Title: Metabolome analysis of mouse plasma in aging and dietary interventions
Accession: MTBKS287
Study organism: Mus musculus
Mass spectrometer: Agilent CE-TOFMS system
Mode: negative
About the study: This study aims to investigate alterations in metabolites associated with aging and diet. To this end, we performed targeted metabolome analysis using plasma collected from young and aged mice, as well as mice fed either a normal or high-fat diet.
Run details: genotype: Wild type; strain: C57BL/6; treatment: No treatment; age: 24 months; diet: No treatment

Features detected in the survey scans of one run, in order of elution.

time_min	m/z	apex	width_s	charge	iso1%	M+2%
24.90	121.291	2.1e3	6	-	-	-
24.91	118.597	1.8e3	5	-	-	-
24.91	682.023	1.6e3	45	-	-	-
24.92	120.715	3.1e3	5	-	-	-
24.92	123.990	2.0e3	23	-	-	-
24.93	92.218	5.1e3	6	-	-	-
24.93	118.711	1.8e3	9	-	-	-
24.94	58.776	4.1e3	7	-	-	-
24.94	62.031	2.6e3	5	-	-	-
24.95	59.648	1.4e4	7	-	-	-
24.95	59.752	1.1e4	8	-	-	-
24.95	120.613	3.4e3	5	-	-	-
24.95	61.550	1.6e3	3	-	-	-
24.96	120.204	6.9e3	4	-	-	-
24.97	120.236	5.8e3	5	-	-	-
25.00	60.528	3.9e3	5	-	-	-
25.00	123.994	1.7e3	5	-	-	-
25.02	294.982	1.7e3	57	-	-	-
25.03	194.989	2.3e3	5	-	-	-
25.03	124.045	1.5e3	3	-	-	-
25.06	92.481	2.4e3	5	-	-	-
25.07	119.585	1.5e4	5	-	-	-
25.07	119.975	6.5e3	5	-	-	-
25.07	194.984	2.4e3	12	-	-	-
25.07	118.971	1.7e3	5	-	-	-
25.09	92.549	1.9e3	9	-	-	-
25.11	58.834	4.4e3	9	-	-	-
25.11	118.299	1.9e3	4	-	-	-
25.12	59.778	1.1e4	7	-	-	-
25.12	60.605	3.9e3	5	-	-	-
25.13	59.608	1.6e4	5	-	-	-
25.13	92.526	2.0e3	5	-	-	-
25.14	61.336	1.9e3	4	-	-	-
25.15	118.363	2.0e3	10	-	-	-
25.16	60.586	3.6e3	6	-	-	-
25.16	194.988	2.1e3	5	-	-	-
25.17	120.389	4.4e3	5	-	-	-
25.17	60.631	3.4e3	9	-	-	-
25.19	120.173	7.4e3	23	-	-	-
25.19	58.829	4.2e3	10	-	-	-
